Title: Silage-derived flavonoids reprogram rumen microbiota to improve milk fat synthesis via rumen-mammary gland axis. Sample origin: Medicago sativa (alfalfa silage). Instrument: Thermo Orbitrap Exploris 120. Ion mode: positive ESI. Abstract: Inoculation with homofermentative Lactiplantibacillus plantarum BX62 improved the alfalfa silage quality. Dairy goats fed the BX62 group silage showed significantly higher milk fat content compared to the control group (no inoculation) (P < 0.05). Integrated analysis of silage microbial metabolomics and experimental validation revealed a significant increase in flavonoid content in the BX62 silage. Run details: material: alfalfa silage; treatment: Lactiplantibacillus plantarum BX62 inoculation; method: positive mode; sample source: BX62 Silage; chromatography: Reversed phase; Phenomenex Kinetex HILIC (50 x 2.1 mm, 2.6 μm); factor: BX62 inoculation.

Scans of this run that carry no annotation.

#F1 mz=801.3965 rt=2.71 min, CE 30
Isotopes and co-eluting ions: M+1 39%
84.0807 <70> / 102.0913 <2> / 116.0705 <3> / 129.1021 <2>
193.1008 <5> / 195.0772 <2> / 212.1028 <2> / 212.1391 <4>
213.1234 <21> / 240.1343 <19> / 259.0745 <3> / 276.1380 <9>
283.1761 <3> / 284.1408 <2> / 304.1326 <21> / 311.1701 <4>
311.2090 <8> / 339.2028 <28> / 340.2052 <3> / 375.2060 <12>
399.2016 <4> / 403.2012 <51> / 404.2045 <6> / 424.1978 <5>
481.2931 <9> / 497.2891 <11> / 525.2821 <17> / 526.2858 <4>
545.2893 <5> / 561.2861 <18> / 562.2916 <3> / 589.2803 <100>
590.2831 <19> / 686.3374 <4> / 737.4017 <5> / 801.4048 <19>

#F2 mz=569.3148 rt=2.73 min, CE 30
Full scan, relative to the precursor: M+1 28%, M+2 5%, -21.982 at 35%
569.2188 <3> / 569.3141 <100> / 569.4958 <1> / 569.5497 <1>

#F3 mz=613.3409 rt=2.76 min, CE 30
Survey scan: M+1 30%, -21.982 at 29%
612.2100 <1> / 613.0750 <1> / 613.2458 <3> / 613.3403 <100>
613.5497 <1> / 613.6020 <1>

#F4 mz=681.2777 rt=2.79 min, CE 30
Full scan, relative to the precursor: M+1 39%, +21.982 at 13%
122.0602 <1> / 140.0706 <9> / 174.0552 <2> / 204.0655 <11>
206.0814 <6> / 255.1129 <2> / 259.1077 <20> / 260.1115 <2>
271.1080 <1> / 273.1234 <3> / 283.1077 <2> / 301.1183 <77>
302.1216 <8> / 313.1184 <8> / 314.1211 <1> / 319.1288 <100>
320.1322 <10> / 335.1241 <2> / 337.1395 <28> / 338.1421 <3>
345.1450 <6> / 347.1635 <1> / 505.1849 <2> / 508.1721 <1>
523.1959 <2> / 645.2620 <1> / 663.2663 <6> / 664.2715 <2>

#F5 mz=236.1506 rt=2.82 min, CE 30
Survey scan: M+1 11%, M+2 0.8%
136.0618 <76> / 137.0645 <1> / 236.1506 <100>

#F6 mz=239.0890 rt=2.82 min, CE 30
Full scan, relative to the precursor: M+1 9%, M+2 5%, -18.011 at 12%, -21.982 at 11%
69.0700 <1> / 70.0650 <1> / 81.0697 <1> / 84.0809 <1>
86.0965 <1> / 89.0595 <1> / 91.0541 <2> / 93.0699 <2>
95.0854 <1> / 105.0336 <2> / 105.0698 <1> / 120.0807 <74>
121.0844 <14> / 135.1167 <1> / 136.0616 <3> / 137.0651 <2>
137.0956 <1> / 147.0439 <1> / 149.0960 <1> / 161.0965 <1>
165.0909 <3> / 166.0860 <9> / 167.0894 <2> / 175.1121 <1>
179.0696 <1> / 179.1061 <1> / 192.1020 <25> / 193.0844 <1>
193.1051 <9> / 195.1019 <1> / 196.1666 <1> / 203.1065 <1>
220.0979 <1> / 220.1339 <1> / 221.0784 <3> / 239.0891 <100>

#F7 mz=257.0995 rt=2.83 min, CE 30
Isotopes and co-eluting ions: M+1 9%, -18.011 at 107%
60.0442 <1> / 69.0698 <1> / 70.0651 <1> / 72.0810 <1>
84.0807 <1> / 86.0963 <1> / 95.0856 <1> / 98.0598 <1>
103.0544 <1> / 105.0335 <2> / 107.0493 <1> / 109.1011 <1>
110.0598 <1> / 116.0703 <1> / 131.0494 <1> / 155.1067 <1>
171.0626 <1> / 181.0343 <1> / 194.1174 <1> / 204.0509 <1>
235.0453 <1> / 239.1272 <1> / 239.1770 <1> / 257.0997 <100>

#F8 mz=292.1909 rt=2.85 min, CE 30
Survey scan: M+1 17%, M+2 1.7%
105.0334 <1> / 136.0621 <1> / 163.0988 <1> / 180.0630 <1>
209.0384 <1> / 230.1540 <4> / 269.0602 <1> / 292.1906 <100>

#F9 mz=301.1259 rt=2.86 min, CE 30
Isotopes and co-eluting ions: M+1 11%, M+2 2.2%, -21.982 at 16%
70.0651 <1> / 86.0964 <1> / 144.0812 <1> / 167.0700 <1>
215.0901 <1> / 255.1129 <1> / 256.1906 <1> / 301.1256 <100>

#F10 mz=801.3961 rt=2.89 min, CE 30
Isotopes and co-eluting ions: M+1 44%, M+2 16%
84.0807 <76> / 85.0841 <2> / 116.0704 <3> / 193.1004 <5>
195.0768 <2> / 212.1031 <3> / 212.1395 <5> / 213.1233 <21>
240.1342 <21> / 259.0745 <3> / 276.1376 <10> / 283.1766 <3>
284.1409 <2> / 304.1325 <24> / 311.1700 <4> / 311.2087 <9>
339.2027 <33> / 340.2047 <3> / 375.2059 <14> / 399.2034 <4>
403.2009 <56> / 404.2044 <6> / 424.1978 <5> / 481.2921 <10>
497.2895 <12> / 525.2819 <19> / 526.2858 <3> / 545.2916 <6>
561.2851 <18> / 562.2897 <4> / 589.2799 <100> / 590.2828 <20>
622.3354 <2> / 686.3333 <4> / 737.3970 <7> / 801.4034 <19>

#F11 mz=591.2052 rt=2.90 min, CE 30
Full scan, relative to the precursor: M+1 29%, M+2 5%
84.0807 <3> / 95.0105 <1> / 112.0129 <1> / 113.0209 <2>
131.0490 <1> / 132.0842 <5> / 137.0594 <1> / 157.0472 <1>
185.0418 <3> / 201.0368 <8> / 202.0424 <1> / 202.0600 <1>
203.0520 <6> / 217.0470 <1> / 232.0706 <18> / 233.0779 <7>
288.1383 <1> / 381.1297 <7> / 382.1355 <1> / 397.1246 <1>
411.1395 <1> / 591.2051 <100>

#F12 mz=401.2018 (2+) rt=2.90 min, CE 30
84.0807 <70> / 86.0963 <8> / 116.0707 <32> / 130.0652 <27>
159.0917 <31> / 160.0951 <7> / 170.0603 <6> / 187.0871 <8>
202.0608 <11> / 203.0633 <12> / 213.1234 <100> / 214.1271 <21>
235.0279 <9> / 235.1312 <11> / 240.1355 <16> / 249.1492 <21>
253.0381 <18> / 276.1372 <9> / 281.1482 <13> / 295.1435 <15>
304.1328 <22> / 311.2111 <6> / 312.0991 <8> / 327.1208 <8>
329.6727 <10> / 339.2035 <25> / 375.2067 <13> / 384.1280 <15>
403.2007 <54> / 404.2046 <11> / 481.2928 <8> / 497.2911 <8>
525.2809 <11> / 561.2862 <14> / 589.2798 <50> / 590.2805 <17>

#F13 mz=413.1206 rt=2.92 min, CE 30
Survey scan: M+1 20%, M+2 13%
84.0806 <1> / 152.0568 <5> / 216.0391 <1> / 380.1972 <1>
413.1207 <100>

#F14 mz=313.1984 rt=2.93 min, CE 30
86.0962 <1> / 120.0801 <1> / 127.0003 <3> / 137.0598 <2>
138.0629 <1> / 140.0706 <1> / 151.0753 <4> / 169.0763 <1>
181.0736 <10> / 182.0578 <1> / 189.0916 <3> / 199.0191 <1>
210.0526 <1> / 227.0788 <6> / 252.1117 <1> / 253.0384 <1>
269.0899 <55> / 270.0929 <5> / 295.0684 <1> / 313.1988 <100>

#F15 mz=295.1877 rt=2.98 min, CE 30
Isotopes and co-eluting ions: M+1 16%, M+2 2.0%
152.0565 <1> / 225.1467 <1> / 277.1783 <1> / 295.1879 <100>

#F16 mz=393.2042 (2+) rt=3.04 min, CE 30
84.0808 <16> / 86.0964 <12> / 116.0708 <21> / 120.0806 <5>
130.0651 <15> / 132.0842 <100> / 133.0880 <6> / 136.0619 <34>
152.0570 <7> / 159.0924 <16> / 187.0867 <5> / 199.1807 <5>
201.1233 <4> / 213.1234 <49> / 214.1279 <5> / 260.1423 <7>
273.1488 <19> / 273.6509 <6> / 285.1238 <6> / 287.1458 <11>
287.6484 <3> / 288.1380 <39> / 289.1403 <5> / 321.6760 <8>
344.1361 <5> / 359.2145 <4> / 374.1641 <3> / 375.1684 <4>
376.2029 <9> / 387.2063 <60> / 388.2091 <8> / 529.2945 <6>
545.2914 <10> / 546.2940 <3> / 573.2854 <31> / 574.2893 <10>

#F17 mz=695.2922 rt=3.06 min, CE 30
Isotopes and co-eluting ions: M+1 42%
325.1185 <6> / 333.1451 <3> / 339.1342 <6> / 351.0980 <4>
353.1523 <5> / 366.1210 <19> / 367.1282 <7> / 369.1472 <3>
383.1225 <4> / 397.1391 <3> / 398.1478 <26> / 399.1550 <100>
400.1591 <13> / 442.1782 <2> / 460.1862 <5> / 472.1497 <7>
473.1577 <10> / 474.1655 <11> / 476.1853 <2> / 477.1889 <2>
492.1753 <3> / 504.1762 <4> / 505.1840 <22> / 506.1916 <14>
523.1952 <5> / 524.2010 <3> / 538.2184 <67> / 539.2234 <19>
556.2293 <15> / 557.2341 <3> / 613.2278 <6> / 645.2559 <14>
646.2574 <3> / 663.2656 <11> / 664.2662 <3> / 695.2970 <6>

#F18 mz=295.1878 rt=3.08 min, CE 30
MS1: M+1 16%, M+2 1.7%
72.0806 <1> / 111.0417 <1> / 277.1418 <1> / 295.1883 <100>

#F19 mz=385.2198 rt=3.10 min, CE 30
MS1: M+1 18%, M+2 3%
137.0593 <1> / 201.0544 <2> / 339.2146 <1> / 367.2140 <1>
385.2200 <100>

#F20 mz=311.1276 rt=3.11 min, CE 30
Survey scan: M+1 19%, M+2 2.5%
81.0698 <7> / 109.0648 <6> / 110.0681 <3> / 123.0441 <4>
130.0649 <6> / 136.0519 <6> / 137.0596 <7> / 145.0647 <11>
147.0441 <42> / 151.0754 <91> / 152.0570 <4> / 152.0792 <4>
161.0598 <6> / 163.0752 <4> / 164.0835 <7> / 173.0597 <56>
175.0750 <3> / 177.0886 <4> / 195.0997 <5> / 233.0961 <6>
234.1057 <5> / 250.0975 <3> / 251.1053 <5> / 261.0910 <5>
262.0987 <11> / 265.1219 <30> / 267.1570 <5> / 278.0932 <6>
279.1013 <12> / 280.1095 <37> / 281.1146 <3> / 292.1991 <4>
293.1172 <26> / 294.1144 <9> / 296.1040 <11> / 311.1300 <100>

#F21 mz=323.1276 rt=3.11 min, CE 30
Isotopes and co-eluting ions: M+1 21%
72.0807 <4> / 81.0699 <5> / 109.1011 <5> / 136.0517 <18>
145.0647 <5> / 147.0441 <43> / 151.0753 <73> / 157.0645 <5>
160.0518 <12> / 161.0596 <13> / 173.0596 <4> / 175.0753 <84>
176.0831 <97> / 177.0546 <9> / 177.0871 <6> / 185.0596 <27>
226.1052 <7> / 234.1120 <5> / 246.1035 <8> / 261.0912 <7>
262.0976 <5> / 263.1065 <6> / 264.1154 <5> / 274.0988 <13>
276.2320 <5> / 277.0856 <7> / 277.1226 <16> / 290.0944 <7>
291.1013 <15> / 292.1093 <67> / 293.1134 <6> / 295.0963 <6>
295.1334 <10> / 305.1170 <36> / 308.1042 <8> / 323.1247 <100>

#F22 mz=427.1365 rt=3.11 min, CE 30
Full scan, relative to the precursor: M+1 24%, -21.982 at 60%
70.0651 <1> / 86.0966 <1> / 120.0814 <1> / 167.0700 <2>
201.0516 <2> / 213.0915 <1> / 217.0471 <5> / 218.0547 <2>
232.0705 <100> / 233.0759 <10> / 384.1552 <2> / 396.1164 <2>
397.1241 <2> / 427.1333 <57>

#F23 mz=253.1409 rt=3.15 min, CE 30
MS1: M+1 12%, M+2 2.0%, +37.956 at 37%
67.0542 <1> / 69.0698 <1> / 71.0492 <1> / 81.0698 <1>
93.0699 <1> / 95.0854 <1> / 109.1011 <1> / 110.0713 <1>
120.0808 <1> / 132.0443 <1> / 133.1007 <1> / 205.1218 <1>
206.0814 <1> / 223.1169 <1> / 235.0887 <2> / 235.1328 <1>
235.1693 <1> / 253.1410 <100>

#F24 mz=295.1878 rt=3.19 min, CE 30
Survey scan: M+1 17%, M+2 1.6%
136.0623 <1> / 223.1306 <2> / 277.1411 <3> / 277.1786 <1>
295.1884 <100>

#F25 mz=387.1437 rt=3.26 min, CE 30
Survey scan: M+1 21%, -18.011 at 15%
107.0492 <1> / 131.0491 <5> / 137.0597 <100> / 138.0633 <5>
143.0494 <3> / 151.0390 <26> / 153.0548 <2> / 163.0754 <4>
167.0703 <18> / 173.0597 <6> / 175.0755 <3> / 181.0496 <23>
187.0754 <1> / 191.0704 <49> / 192.0740 <3> / 193.0862 <1>
201.0544 <2> / 203.0702 <5> / 205.0860 <5> / 209.0813 <2>
233.0808 <3> / 235.0969 <5> / 277.0860 <2> / 305.0815 <3>
307.0946 <2> / 319.0958 <2> / 325.1068 <2> / 327.1229 <2>
337.1078 <6> / 339.1217 <2> / 351.1228 <4> / 355.1199 <4>
357.1340 <26> / 358.1371 <3> / 369.1343 <3> / 387.1467 <67>

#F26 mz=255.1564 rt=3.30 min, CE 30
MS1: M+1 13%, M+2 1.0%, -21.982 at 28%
69.0698 <1> / 81.0699 <1> / 93.0701 <1> / 95.0855 <1>
255.1566 <100>

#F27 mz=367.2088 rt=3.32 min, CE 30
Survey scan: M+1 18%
349.1992 <3> / 367.2089 <100>

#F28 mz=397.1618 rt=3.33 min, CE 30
126.9999 <8> / 137.0594 <2> / 152.0578 <2> / 188.0708 <3>
210.1852 <7> / 231.1352 <3> / 249.1463 <38> / 250.1508 <2>
268.1907 <6> / 275.1273 <4> / 291.1562 <3> / 293.1359 <100>
293.1783 <3> / 294.1390 <12> / 311.1468 <25> / 335.1455 <8>
353.1572 <43> / 354.1602 <6> / 367.1510 <4> / 379.1483 <4>
379.2444 <6>

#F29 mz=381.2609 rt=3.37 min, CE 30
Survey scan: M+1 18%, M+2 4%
84.0808 <1> / 133.0318 <1> / 136.0619 <1> / 338.2290 <1>
362.2021 <1> / 363.1712 <1> / 363.2540 <1> / 381.2607 <100>

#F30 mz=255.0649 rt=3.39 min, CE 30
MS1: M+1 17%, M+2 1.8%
254.9946 <1> / 255.0089 <1> / 255.0651 <100> / 255.1205 <1>
255.1554 <7> / 255.1944 <1>

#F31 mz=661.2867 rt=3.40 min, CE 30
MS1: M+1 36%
152.0566 <11> / 153.0592 <1> / 325.1172 <2> / 329.0656 <2>
331.0816 <1> / 339.1349 <5> / 351.0954 <1> / 353.1550 <1>
366.1208 <4> / 367.1279 <4> / 369.1464 <1> / 384.1277 <1>
398.1468 <7> / 399.1548 <100> / 400.1582 <13> / 444.1917 <1>
456.1555 <1> / 457.1623 <4> / 458.1697 <2> / 476.1837 <1>
489.1895 <10> / 490.1953 <4> / 538.2181 <18> / 539.2251 <10>
540.2282 <1> / 597.2329 <2> / 629.2610 <5>

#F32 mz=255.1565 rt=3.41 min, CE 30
254.9957 <1> / 255.0650 <100> / 255.1553 <4>

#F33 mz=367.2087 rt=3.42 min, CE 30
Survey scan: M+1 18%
349.1965 <1> / 367.2089 <100>

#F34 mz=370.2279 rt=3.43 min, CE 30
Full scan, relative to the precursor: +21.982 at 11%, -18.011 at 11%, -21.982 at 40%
369.1302 <2> / 369.2241 <100> / 369.3222 <1> / 369.3462 <1>
370.1326 <2> / 370.2277 <59>

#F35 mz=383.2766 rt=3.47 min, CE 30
84.0805 <1> / 146.0599 <1> / 152.1437 <1> / 188.0708 <1>
196.1698 <1> / 207.0992 <1> / 223.0942 <1> / 225.1468 <1>
337.1613 <1> / 339.2068 <2> / 340.2188 <1> / 360.9861 <1>
365.1934 <1> / 383.2764 <100>

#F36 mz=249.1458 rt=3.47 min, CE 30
55.0543 <1> / 67.0543 <1> / 69.0701 <1> / 79.0543 <1>
81.0336 <1> / 81.0699 <1> / 93.0703 <2> / 95.0856 <2>
105.0699 <1> / 107.0493 <1> / 107.0853 <1> / 109.1017 <1>
119.0855 <1> / 121.0652 <1> / 121.1013 <1> / 123.0805 <1>
133.0643 <1> / 133.1016 <1> / 135.0445 <1> / 135.1168 <1>
147.0443 <1> / 147.0811 <1> / 147.1169 <1> / 149.1321 <1>
161.0994 <1> / 171.1168 <1> / 185.1320 <1> / 189.1271 <1>
189.1638 <1> / 203.1435 <1> / 213.1262 <1> / 231.1371 <2>
231.1746 <1> / 249.1464 <100>

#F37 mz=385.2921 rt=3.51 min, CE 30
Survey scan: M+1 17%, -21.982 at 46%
288.1793 <1> / 367.2077 <1> / 385.2914 <100>

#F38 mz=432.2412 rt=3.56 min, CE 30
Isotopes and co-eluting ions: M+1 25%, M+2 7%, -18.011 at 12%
67.0542 <25> / 72.0809 <27> / 79.0541 <20> / 81.0699 <41>
84.0807 <51> / 85.0106 <20> / 88.0392 <27> / 93.0698 <26>
95.0854 <30> / 105.0698 <33> / 107.0855 <37> / 109.1013 <21>
113.0421 <39> / 119.0853 <28> / 121.0647 <23> / 121.1011 <31>
122.0268 <34> / 133.1013 <34> / 135.1163 <16> / 136.0618 <49>
139.1118 <16> / 144.0803 <24> / 147.1170 <26> / 159.1171 <19>
202.0893 <39> / 211.1323 <16> / 232.1006 <38> / 232.1691 <21>
275.2003 <100> / 293.2111 <82> / 309.1877 <20> / 311.2209 <18>
396.2207 <85> / 414.2317 <81> / 415.3528 <21> / 432.2381 <100>

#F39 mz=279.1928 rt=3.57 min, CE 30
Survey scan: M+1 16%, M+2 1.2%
69.0697 <1> / 81.0699 <1> / 83.0854 <1> / 95.0855 <1>
109.1009 <1> / 279.1928 <100>

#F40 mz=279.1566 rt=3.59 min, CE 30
81.0698 <5> / 279.1570 <100>
